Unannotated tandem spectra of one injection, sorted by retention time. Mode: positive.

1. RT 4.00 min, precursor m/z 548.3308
peak_list <- data.frame(mz = c(89.0596, 133.0874, 166.0923, 168.1069, 177.1098, 188.1031, 197.0776, 210.0316, 210.1170, 213.1615, 219.1238, 221.1453, 232.1307, 254.1389, 275.1757, 281.1537, 452.2824, 546.2737),
  h = c(785, 1000, 259, 190, 271, 178, 150, 171, 184, 171, 171, 287, 327, 227, 162, 150, 439, 165))

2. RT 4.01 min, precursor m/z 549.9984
peak_list <- data.frame(mz = c(80.0541, 89.0608, 102.0668, 124.0821, 133.0872, 146.0955, 155.0994, 166.0886, 177.1123, 188.1030, 199.1278, 210.1180, 221.1376, 223.1510, 283.1687, 452.2782, 500.2155, 518.2205),
  h = c(223, 576, 257, 197, 1000, 97, 304, 143, 529, 156, 256, 237, 313, 89, 96, 297, 115, 90))

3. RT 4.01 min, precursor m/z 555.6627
peak_list <- data.frame(mz = c(87.0451, 89.0590, 133.0844, 144.0818, 168.1102, 171.8543, 177.1130, 188.1043, 221.1418, 232.1299, 265.1693, 276.1581, 283.1722, 500.2206, 501.2191, 518.2157, 536.2345, 538.2817),
  h = c(115, 1000, 741, 124, 93, 94, 506, 256, 272, 118, 139, 89, 96, 130, 100, 115, 176, 152))

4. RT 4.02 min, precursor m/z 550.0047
peak_list <- data.frame(mz = c(80.0542, 89.0611, 124.0790, 133.0854, 155.0988, 166.0885, 177.1124, 190.1173, 199.1242, 210.1181, 221.1385, 243.1506, 265.1653, 283.1780, 327.2001, 434.2660, 452.2788, 453.2747),
  h = c(158, 381, 88, 913, 185, 258, 1000, 88, 293, 205, 411, 112, 102, 87, 105, 88, 230, 115))

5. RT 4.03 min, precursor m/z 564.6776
peak_list <- data.frame(mz = c(87.0435, 89.0594, 124.0811, 133.0876, 134.0892, 146.0990, 155.0979, 168.1041, 177.1133, 188.0961, 199.1246, 221.1390, 232.1316, 243.1507, 265.1575, 561.2664, 562.2620, 562.3135),
  h = c(211, 634, 344, 910, 167, 209, 417, 192, 1000, 154, 255, 494, 174, 187, 121, 179, 117, 143))

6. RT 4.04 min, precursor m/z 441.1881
peak_list <- data.frame(mz = c(89.0609, 110.0726, 122.0707, 123.0782, 124.0873, 197.1154, 221.1384, 239.1220, 253.1096, 257.1238, 284.1155, 297.1194, 299.1376, 301.2165, 373.1440, 432.1872, 432.6817, 441.1875),
  h = c(113, 259, 408, 329, 398, 84, 116, 94, 94, 133, 129, 215, 160, 81, 97, 165, 119, 1000))

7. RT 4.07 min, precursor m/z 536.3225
peak_list <- data.frame(mz = c(89.0596, 133.0843, 148.0590, 169.1021, 199.1553, 227.1407, 317.2245, 317.2586, 318.2200, 335.2411, 336.2412, 353.2511, 482.2961, 483.2941, 500.2922, 518.3094, 519.3142, 536.3194),
  h = c(126, 124, 297, 192, 126, 124, 190, 171, 126, 454, 239, 290, 229, 180, 220, 1000, 225, 750))

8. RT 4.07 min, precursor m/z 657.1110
peak_list <- data.frame(mz = c(100.1124, 101.1136, 133.0831, 185.0631, 247.9286, 272.9392, 296.1968, 346.1561, 349.0682, 367.1478, 476.0682, 531.1150, 532.0972, 533.0978, 534.1157, 560.2752, 618.0620, 657.1109),
  h = c(448, 46, 31, 16, 17, 46, 21, 16, 17, 17, 20, 62, 377, 110, 22, 19, 17, 1000))

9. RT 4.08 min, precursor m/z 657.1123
peak_list <- data.frame(mz = c(100.1122, 101.1163, 134.0895, 166.0935, 199.1236, 311.0789, 364.0416, 396.0797, 502.3066, 531.1147, 532.0970, 533.1016, 534.1110, 540.9330, 554.2322, 560.8898, 651.7234, 657.1125),
  h = c(255, 18, 7, 8, 8, 7, 13, 7, 9, 40, 239, 49, 15, 8, 10, 8, 9, 1000))

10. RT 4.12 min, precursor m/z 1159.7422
peak_list <- data.frame(mz = c(317.2269, 335.2377, 336.2413, 353.2475, 410.2687, 411.2735, 428.2801, 429.2825, 446.2904, 447.2937, 448.2972, 464.3011, 465.3033, 466.3070, 927.5950, 928.5952, 929.5991, 930.6010),
  h = c(82, 404, 111, 143, 274, 86, 460, 131, 1000, 271, 49, 987, 282, 49, 824, 447, 160, 48))

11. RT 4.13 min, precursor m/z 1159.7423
peak_list <- data.frame(mz = c(317.2288, 335.2377, 336.2401, 353.2497, 371.2536, 410.2711, 411.2715, 428.2799, 429.2803, 446.2901, 447.2950, 448.2970, 464.3010, 465.3044, 927.5934, 928.5958, 929.5986, 930.6046),
  h = c(76, 388, 101, 102, 53, 313, 72, 500, 183, 850, 258, 62, 1000, 240, 780, 493, 168, 54))

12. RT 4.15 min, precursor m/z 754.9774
peak_list <- data.frame(mz = c(131.0825, 187.0762, 217.9264, 372.8226, 373.8260, 464.3097, 465.3359, 486.2849, 493.2477, 628.9810, 629.9637, 630.9653, 733.8989, 734.8969, 736.9717, 750.9851, 752.4136, 754.9777),
  h = c(20, 20, 46, 638, 28, 20, 18, 36, 23, 47, 113, 42, 31, 23, 21, 20, 18, 1000))

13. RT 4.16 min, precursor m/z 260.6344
peak_list <- data.frame(mz = c(105.0700, 121.1011, 133.1026, 149.0466, 151.9992, 163.1474, 175.0116, 183.1178, 198.9370, 209.1288, 216.1418, 222.1530, 238.0915, 242.1063, 243.1277, 251.1870, 252.1021, 254.1907),
  h = c(849, 636, 727, 1000, 818, 636, 970, 788, 788, 545, 606, 636, 636, 879, 970, 970, 636, 606))

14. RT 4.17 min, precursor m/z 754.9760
peak_list <- data.frame(mz = c(317.2610, 372.8205, 386.9830, 445.1434, 479.1933, 486.2879, 502.2454, 505.7537, 573.5821, 600.3395, 622.0320, 628.9581, 629.9562, 705.8350, 730.0723, 733.9115, 734.3994, 754.9803),
  h = c(35, 706, 31, 30, 33, 78, 37, 31, 34, 37, 43, 48, 142, 34, 30, 31, 35, 1000))

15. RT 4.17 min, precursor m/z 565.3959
peak_list <- data.frame(mz = c(144.0818, 151.0788, 162.1049, 173.1018, 196.1353, 201.1655, 335.2263, 363.6791, 377.1794, 392.1445, 485.1697, 517.2136, 528.1685, 541.7451, 545.4010, 563.3639, 563.4025, 565.3956),
  h = c(53, 51, 66, 54, 53, 58, 64, 73, 54, 51, 53, 63, 56, 51, 72, 92, 63, 1000))

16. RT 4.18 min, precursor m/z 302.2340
peak_list <- data.frame(mz = c(85.0293, 103.0384, 103.0537, 109.0631, 113.0536, 114.9342, 134.0914, 142.1322, 144.1037, 159.1212, 166.0205, 195.0363, 212.9498, 243.1586, 244.1803, 283.1779, 292.0745, 302.2319),
  h = c(417, 30, 29, 27, 36, 30, 30, 40, 49, 50, 29, 28, 34, 153, 30, 35, 28, 1000))

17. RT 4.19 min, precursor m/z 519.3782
peak_list <- data.frame(mz = c(80.0536, 89.0621, 102.0680, 130.0854, 142.9347, 145.1046, 146.0993, 147.1011, 147.1145, 148.1140, 177.1125, 225.0824, 312.0730, 459.1555, 481.3262, 517.2282, 517.3177, 519.3741),
  h = c(90, 147, 112, 194, 67, 62, 44, 63, 54, 99, 109, 60, 45, 70, 61, 48, 47, 1000))

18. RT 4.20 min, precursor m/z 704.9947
peak_list <- data.frame(mz = c(132.0944, 133.0866, 213.0739, 232.0369, 245.9164, 322.9712, 371.1446, 372.6979, 372.8212, 463.1458, 491.1949, 567.0216, 595.7883, 596.2813, 633.9191, 666.3185, 701.3482, 705.0000),
  h = c(77, 84, 66, 71, 104, 77, 73, 66, 1000, 77, 71, 69, 73, 66, 84, 69, 73, 560))

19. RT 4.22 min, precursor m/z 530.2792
peak_list <- data.frame(mz = c(76.0408, 151.1144, 159.1183, 175.1109, 175.1515, 178.1334, 225.1635, 239.1860, 321.2578, 327.2016, 339.2679, 373.2546, 414.3015, 414.3604, 415.2685, 415.3031, 432.3085, 433.3177),
  h = c(54, 46, 54, 44, 41, 40, 47, 39, 73, 54, 118, 51, 1000, 40, 58, 283, 416, 144))

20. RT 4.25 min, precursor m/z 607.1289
peak_list <- data.frame(mz = c(100.1123, 146.0835, 160.1215, 216.1278, 357.2777, 380.3082, 470.2560, 506.6590, 509.1864, 526.2076, 568.2203, 569.3990, 586.2383, 587.2670, 592.8290, 604.3948, 605.2845, 607.1293),
  h = c(424, 40, 37, 41, 39, 50, 95, 40, 41, 39, 79, 63, 106, 40, 46, 71, 39, 1000))

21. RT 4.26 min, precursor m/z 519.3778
peak_list <- data.frame(mz = c(130.0842, 132.0650, 142.9367, 146.0909, 147.1129, 156.0790, 184.0765, 185.9546, 197.0799, 199.1393, 248.9476, 423.1674, 439.1120, 457.1158, 487.6793, 516.3347, 517.3105, 519.3737),
  h = c(91, 46, 46, 46, 77, 51, 48, 61, 62, 48, 55, 64, 54, 136, 52, 103, 48, 1000))

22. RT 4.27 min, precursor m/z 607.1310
peak_list <- data.frame(mz = c(89.0592, 100.1122, 147.1234, 155.0973, 177.1136, 193.0491, 210.1188, 223.1200, 297.2174, 387.2103, 397.3083, 413.2256, 448.1999, 568.2200, 569.2234, 591.3476, 604.3821, 607.1239),
  h = c(181, 376, 58, 57, 135, 104, 72, 67, 62, 60, 132, 67, 86, 107, 58, 76, 68, 1000))

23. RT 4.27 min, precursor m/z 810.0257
peak_list <- data.frame(mz = c(249.0536, 269.1489, 335.2083, 335.2404, 372.8217, 375.9627, 489.1473, 502.2391, 544.9150, 562.9142, 563.9174, 570.6968, 582.2453, 630.1309, 633.9948, 635.0054, 807.4122, 810.0302),
  h = c(96, 79, 73, 81, 474, 184, 75, 96, 239, 75, 85, 83, 73, 105, 1000, 171, 79, 688))

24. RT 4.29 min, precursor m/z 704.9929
peak_list <- data.frame(mz = c(89.0579, 121.0350, 187.0751, 216.1021, 217.9308, 221.1300, 226.1864, 267.2459, 316.8296, 329.1281, 336.2340, 372.8214, 373.8253, 571.3417, 628.9814, 633.9252, 677.5501, 704.9974),
  h = c(57, 54, 80, 55, 62, 55, 50, 50, 57, 67, 54, 1000, 157, 54, 54, 52, 61, 815))

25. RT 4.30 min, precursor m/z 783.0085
peak_list <- data.frame(mz = c(100.1126, 101.1156, 217.9203, 302.2202, 372.8112, 398.8340, 443.2297, 443.8928, 456.3179, 502.2429, 601.9620, 602.1588, 622.8109, 642.5266, 657.0110, 657.9938, 659.0103, 783.0091),
  h = c(355, 114, 17, 18, 35, 79, 18, 21, 16, 18, 17, 19, 16, 16, 40, 279, 40, 1000))

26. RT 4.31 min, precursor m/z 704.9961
peak_list <- data.frame(mz = c(179.1058, 185.9910, 187.0767, 197.0028, 216.1030, 217.9221, 243.1506, 244.0988, 245.1065, 354.2033, 372.8239, 373.8284, 489.2361, 589.2303, 602.1425, 633.9253, 644.0193, 704.9964),
  h = c(26, 25, 75, 23, 38, 63, 23, 58, 36, 25, 1000, 31, 26, 24, 26, 26, 29, 444))

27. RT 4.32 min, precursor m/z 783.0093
peak_list <- data.frame(mz = c(100.1122, 101.1153, 372.8188, 398.8346, 489.9323, 657.0065, 657.9963, 658.9976, 659.9954, 783.0093),
  h = c(300, 17, 22, 20, 8, 41, 226, 57, 15, 1000))

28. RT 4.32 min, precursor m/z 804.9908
peak_list <- data.frame(mz = c(100.1128, 101.1124, 102.1214, 209.1357, 283.1130, 292.0994, 299.1432, 350.1131, 414.2975, 463.2549, 646.2750, 674.2432, 710.7131, 727.3860, 783.6478, 784.0152, 803.2399, 804.9921),
  h = c(768, 35, 21, 21, 21, 19, 47, 20, 19, 20, 26, 21, 22, 21, 20, 57, 23, 1000))

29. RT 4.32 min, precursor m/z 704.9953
peak_list <- data.frame(mz = c(133.0856, 184.0731, 187.0748, 217.9287, 244.1018, 303.2040, 353.2516, 372.8217, 373.8356, 399.0421, 412.1208, 425.2334, 511.3737, 563.2897, 652.2637, 687.3093, 701.4204, 704.9958),
  h = c(45, 54, 136, 148, 58, 45, 43, 1000, 84, 43, 47, 57, 45, 43, 43, 50, 43, 580))

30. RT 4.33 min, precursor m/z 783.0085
peak_list <- data.frame(mz = c(100.1124, 101.1169, 372.8184, 398.8334, 657.0089, 657.9949, 659.0005, 660.0004, 783.0081),
  h = c(266, 23, 9, 22, 37, 208, 51, 9, 1000))

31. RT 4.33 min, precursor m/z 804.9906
peak_list <- data.frame(mz = c(100.1123, 117.0709, 148.0057, 151.0087, 213.1065, 228.1869, 265.1080, 270.9159, 291.1780, 315.1322, 321.0912, 409.1411, 444.1748, 489.2888, 620.6134, 784.0257, 785.0280, 804.9891),
  h = c(557, 27, 37, 23, 20, 21, 22, 28, 24, 32, 28, 24, 21, 25, 26, 25, 24, 1000))

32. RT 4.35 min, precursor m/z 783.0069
peak_list <- data.frame(mz = c(100.1125, 101.1160, 122.0737, 151.0782, 301.1528, 330.3452, 372.8224, 386.0735, 398.8365, 536.9936, 549.1857, 656.9696, 657.0090, 657.9943, 658.9982, 672.7802, 781.4765, 783.0077),
  h = c(268, 17, 9, 8, 11, 9, 26, 8, 26, 8, 12, 13, 36, 254, 84, 8, 13, 1000))

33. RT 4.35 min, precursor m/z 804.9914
peak_list <- data.frame(mz = c(100.1125, 123.1159, 281.1265, 287.0019, 298.1606, 309.9935, 411.2289, 422.1278, 475.1672, 482.3381, 488.2682, 567.1899, 608.1948, 625.9453, 628.2313, 653.3397, 713.1868, 804.9895),
  h = c(614, 58, 68, 49, 59, 49, 47, 52, 49, 82, 56, 54, 70, 65, 54, 52, 66, 1000))

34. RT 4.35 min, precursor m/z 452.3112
peak_list <- data.frame(mz = c(85.0308, 156.0772, 157.0779, 158.0868, 189.0431, 207.1443, 211.0434, 228.9877, 336.7278, 354.8903, 363.2020, 377.7459, 406.3042, 411.2455, 414.2851, 419.3136, 450.2878, 452.3125),
  h = c(45, 308, 53, 45, 56, 48, 51, 47, 76, 50, 47, 70, 207, 51, 48, 53, 55, 1000))

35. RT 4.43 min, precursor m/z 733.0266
peak_list <- data.frame(mz = c(100.1118, 101.1162, 253.7863, 308.0839, 309.1543, 372.8200, 382.1908, 414.3101, 458.2395, 468.2571, 488.2528, 488.2932, 489.2912, 504.2651, 505.2613, 512.2632, 649.3905, 733.0274),
  h = c(459, 53, 23, 22, 19, 24, 22, 21, 19, 20, 20, 55, 27, 62, 24, 22, 20, 1000))

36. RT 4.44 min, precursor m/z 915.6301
peak_list <- data.frame(mz = c(309.2590, 319.2428, 337.2519, 412.2853, 413.2841, 430.2977, 431.2982, 447.2693, 448.3022, 466.3162, 467.3222, 468.3332, 488.3035, 489.2982, 504.2586, 912.5447, 913.5800, 915.6305),
  h = c(85, 86, 209, 909, 151, 429, 204, 110, 172, 1000, 179, 132, 506, 120, 158, 115, 114, 175))

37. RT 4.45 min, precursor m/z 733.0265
peak_list <- data.frame(mz = c(86.0985, 100.1128, 186.0302, 231.2002, 316.2158, 372.8323, 488.2968, 504.2569, 534.6329, 582.2451, 583.2785, 615.2491, 635.7094, 656.2040, 711.4495, 726.8801, 731.3574, 733.0297),
  h = c(24, 370, 19, 19, 18, 35, 24, 26, 19, 29, 18, 17, 21, 19, 19, 17, 20, 1000))

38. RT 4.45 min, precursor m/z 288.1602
peak_list <- data.frame(mz = c(79.0555, 93.0716, 101.0570, 115.0533, 137.0048, 137.0611, 138.0621, 147.1179, 160.0549, 193.1443, 203.0727, 204.9418, 225.1599, 232.1162, 245.1398, 272.9868, 275.9443, 288.1575),
  h = c(78, 84, 92, 234, 67, 348, 108, 73, 73, 94, 801, 67, 70, 86, 116, 81, 73, 1000))

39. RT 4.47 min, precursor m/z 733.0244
peak_list <- data.frame(mz = c(100.1117, 101.1151, 307.2288, 323.1886, 325.1532, 325.1924, 371.2594, 398.8371, 406.1464, 410.7947, 429.2635, 456.2961, 486.7365, 488.2976, 524.1189, 530.2137, 629.9047, 733.0249),
  h = c(380, 48, 28, 33, 38, 28, 25, 28, 26, 29, 29, 29, 27, 47, 27, 29, 25, 1000))

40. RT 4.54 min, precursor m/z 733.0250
peak_list <- data.frame(mz = c(100.1120, 101.1136, 217.9253, 291.1673, 325.2701, 353.2426, 367.1744, 372.8231, 398.8335, 486.2683, 657.9861, 727.9344, 733.0266),
  h = c(664, 62, 16, 14, 14, 27, 15, 20, 31, 15, 19, 15, 1000))

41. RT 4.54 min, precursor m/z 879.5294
peak_list <- data.frame(mz = c(189.1632, 247.1631, 253.1304, 271.1806, 335.2373, 340.2727, 353.2470, 354.2496, 357.2818, 358.2791, 371.2575, 389.2690, 390.2736, 407.2767, 473.2439, 552.2118, 763.5493, 781.5657),
  h = c(115, 126, 118, 147, 230, 123, 793, 319, 1000, 175, 393, 662, 225, 144, 115, 139, 186, 361))

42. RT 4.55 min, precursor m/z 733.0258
peak_list <- data.frame(mz = c(100.1127, 245.9153, 258.1552, 314.6973, 372.8205, 379.2853, 398.8378, 468.2666, 482.2403, 485.0098, 546.1550, 625.2201, 686.8388, 711.4572, 712.3815, 720.7822, 730.3560, 733.0247),
  h = c(604, 13, 18, 21, 29, 13, 35, 17, 15, 16, 15, 15, 15, 22, 18, 14, 16, 1000))

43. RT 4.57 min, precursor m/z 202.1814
peak_list <- data.frame(mz = c(120.0526, 123.0829, 126.0261, 130.0894, 136.9446, 140.0538, 155.9746, 156.1756, 157.1787, 158.9827, 174.1834, 175.1875, 183.1738, 184.1656, 202.1799),
  h = c(55, 58, 104, 64, 73, 104, 76, 55, 85, 101, 415, 82, 149, 91, 1000))

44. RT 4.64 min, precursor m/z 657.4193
peak_list <- data.frame(mz = c(80.0543, 100.1012, 165.0543, 165.0903, 166.0954, 185.0512, 241.1848, 270.8397, 319.2446, 357.1968, 399.1791, 403.2925, 427.3536, 428.3641, 453.7419, 519.4744, 553.1307, 559.7725),
  h = c(35, 40, 48, 1000, 112, 38, 39, 45, 53, 43, 44, 39, 297, 78, 39, 38, 37, 54))

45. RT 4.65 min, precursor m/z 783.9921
peak_list <- data.frame(mz = c(86.0969, 89.0631, 100.1090, 285.8494, 357.2762, 411.1392, 502.1893, 506.3682, 511.5380, 513.2191, 646.4285, 658.0002, 658.9854, 667.7607, 687.9425, 717.2068, 764.3795, 783.9977),
  h = c(55, 51, 116, 68, 74, 51, 53, 68, 65, 63, 59, 603, 74, 57, 65, 59, 67, 1000))

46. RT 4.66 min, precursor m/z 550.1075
peak_list <- data.frame(mz = c(100.1152, 175.1227, 254.1428, 272.9389, 275.1553, 349.1717, 395.2283, 396.2012, 407.1123, 413.2364, 415.2475, 449.3116, 493.1922, 509.1664, 529.2180, 530.2156, 531.3894, 550.1099),
  h = c(191, 159, 110, 107, 107, 113, 278, 139, 133, 278, 129, 110, 172, 120, 492, 223, 139, 1000))

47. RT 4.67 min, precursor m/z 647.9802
peak_list <- data.frame(mz = c(133.0923, 177.1096, 184.8925, 187.0734, 200.1196, 227.0787, 292.0912, 295.0439, 315.1618, 316.1489, 372.8200, 373.8220, 399.8500, 429.7685, 597.0018, 646.3472, 646.3826, 647.9795),
  h = c(121, 126, 92, 87, 92, 102, 119, 99, 97, 94, 757, 129, 149, 109, 87, 94, 89, 1000))

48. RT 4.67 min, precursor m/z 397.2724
peak_list <- data.frame(mz = c(102.9868, 115.9650, 149.0549, 167.1061, 187.1589, 195.1392, 204.9772, 243.1422, 257.1422, 266.9278, 267.9470, 279.1881, 332.1626, 351.0863, 355.9546, 395.1649, 395.2118, 397.2717),
  h = c(54, 60, 54, 69, 84, 103, 62, 69, 82, 56, 91, 58, 67, 62, 82, 62, 203, 1000))

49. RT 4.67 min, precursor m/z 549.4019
peak_list <- data.frame(mz = c(151.0699, 161.0066, 168.1039, 185.0927, 281.1695, 395.2286, 399.1456, 408.3259, 431.2480, 449.3525, 476.1266, 484.5276, 493.2138, 496.2499, 504.2782, 529.2169, 547.3832, 549.3989),
  h = c(63, 67, 71, 63, 65, 87, 65, 75, 89, 79, 67, 67, 75, 63, 73, 130, 117, 1000))

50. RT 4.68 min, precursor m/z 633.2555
peak_list <- data.frame(mz = c(133.0821, 144.0739, 165.0916, 180.1329, 210.1227, 212.0919, 212.1345, 271.1137, 271.1490, 283.1100, 285.8266, 298.1735, 299.1349, 393.2482, 442.2570, 496.1676, 556.2827, 633.2553),
  h = c(109, 97, 152, 116, 83, 118, 118, 147, 128, 111, 83, 100, 363, 114, 92, 100, 83, 1000))

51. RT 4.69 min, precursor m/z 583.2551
peak_list <- data.frame(mz = c(95.0940, 139.1049, 209.1067, 225.1014, 227.1199, 251.1163, 283.1118, 287.1401, 297.1235, 298.1271, 299.1411, 309.1452, 451.2059, 455.2959, 558.0180, 573.2792, 580.0024, 583.2599),
  h = c(75, 95, 105, 87, 91, 109, 79, 79, 412, 95, 238, 79, 105, 77, 200, 93, 93, 1000))

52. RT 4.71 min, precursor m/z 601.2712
peak_list <- data.frame(mz = c(89.0615, 133.0870, 161.9130, 195.1063, 211.1216, 212.9872, 243.1176, 285.1261, 298.1684, 299.1392, 300.1438, 303.1365, 387.3192, 388.3307, 464.1855, 581.6829, 598.3956, 601.2732),
  h = c(123, 71, 121, 113, 100, 78, 87, 203, 76, 1000, 273, 87, 253, 104, 76, 74, 95, 106))

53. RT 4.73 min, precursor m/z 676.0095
peak_list <- data.frame(mz = c(89.0586, 100.1109, 220.0750, 227.1423, 254.1434, 279.8235, 287.1690, 301.1428, 312.2428, 363.1319, 379.0831, 398.8288, 419.1894, 458.1660, 499.2496, 539.0471, 637.2471, 676.0030),
  h = c(49, 68, 59, 52, 56, 63, 53, 49, 51, 84, 48, 58, 51, 48, 68, 55, 49, 1000))

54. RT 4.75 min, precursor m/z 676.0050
peak_list <- data.frame(mz = c(100.1155, 164.0258, 177.0957, 208.0609, 218.1996, 278.9850, 296.1453, 310.1847, 349.1890, 372.8232, 495.4091, 498.1199, 506.1325, 583.2549, 594.0580, 617.2082, 665.5552, 676.0057),
  h = c(46, 52, 46, 50, 59, 55, 43, 44, 58, 147, 49, 41, 47, 58, 55, 46, 52, 1000))

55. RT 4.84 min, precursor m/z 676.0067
peak_list <- data.frame(mz = c(86.0985, 117.0930, 150.0576, 158.0443, 267.1913, 285.1777, 303.2456, 314.8538, 398.8257, 402.2085, 466.2971, 499.4010, 503.3816, 516.8782, 607.9059, 672.0458, 674.3079, 676.0025),
  h = c(100, 67, 60, 60, 64, 67, 84, 64, 91, 69, 158, 67, 84, 87, 60, 76, 62, 1000))

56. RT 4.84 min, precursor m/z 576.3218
peak_list <- data.frame(mz = c(149.0721, 151.1155, 172.9483, 214.9245, 319.2370, 334.1986, 395.2264, 395.2676, 397.1754, 413.2387, 443.3766, 464.7949, 493.1937, 496.2067, 505.3512, 529.2440, 559.3467, 576.3234),
  h = c(113, 97, 113, 97, 104, 120, 110, 162, 126, 117, 104, 97, 197, 113, 107, 97, 97, 1000))

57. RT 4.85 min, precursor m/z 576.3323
peak_list <- data.frame(mz = c(154.9354, 168.0401, 275.0998, 302.1705, 303.1855, 343.2044, 413.2452, 431.2403, 459.2324, 463.2329, 493.1789, 495.9869, 501.3794, 506.3512, 506.5734, 511.2009, 513.2125, 576.3270),
  h = c(91, 99, 150, 116, 99, 99, 91, 99, 91, 99, 126, 123, 86, 116, 91, 204, 101, 1000))

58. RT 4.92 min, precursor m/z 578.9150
peak_list <- data.frame(mz = c(147.0443, 189.0921, 209.0622, 209.1069, 237.0566, 237.1030, 265.0490, 266.0498, 269.1293, 297.1229, 299.1432, 372.8210, 390.9432, 391.9550, 514.2271, 560.9032, 561.9127, 578.9135),
  h = c(376, 95, 137, 78, 164, 78, 813, 95, 79, 766, 124, 1000, 96, 636, 89, 419, 80, 90))

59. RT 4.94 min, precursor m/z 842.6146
peak_list <- data.frame(mz = c(187.1492, 201.1622, 215.1787, 229.1619, 321.2557, 339.2685, 340.2699, 414.3010, 415.3038, 416.3074, 432.3092, 433.3128, 450.3224, 451.3263, 452.3297),
  h = c(20, 37, 24, 25, 93, 143, 34, 1000, 298, 52, 212, 60, 643, 168, 28))

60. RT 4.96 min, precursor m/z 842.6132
peak_list <- data.frame(mz = c(161.1328, 189.1641, 201.1661, 211.1502, 215.1801, 225.1633, 229.1643, 321.2582, 339.2665, 340.2714, 414.2997, 415.3042, 416.3015, 432.3089, 433.3157, 450.3208, 451.3253, 452.3305),
  h = c(29, 29, 38, 28, 44, 32, 24, 51, 59, 30, 1000, 295, 27, 277, 94, 959, 348, 43))

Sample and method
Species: Homo sapiens
MS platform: maXis impact HD
Preparation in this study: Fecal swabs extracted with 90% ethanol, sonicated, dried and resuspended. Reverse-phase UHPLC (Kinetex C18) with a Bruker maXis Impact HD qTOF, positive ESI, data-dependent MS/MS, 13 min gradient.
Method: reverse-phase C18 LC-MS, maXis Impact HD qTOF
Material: stool (fecal swab)
Extract: 90% ethanol-water
Title: American Gut Phase 1 - Metabolomics
Tags: human, stool, fecal, metabolome
Accession: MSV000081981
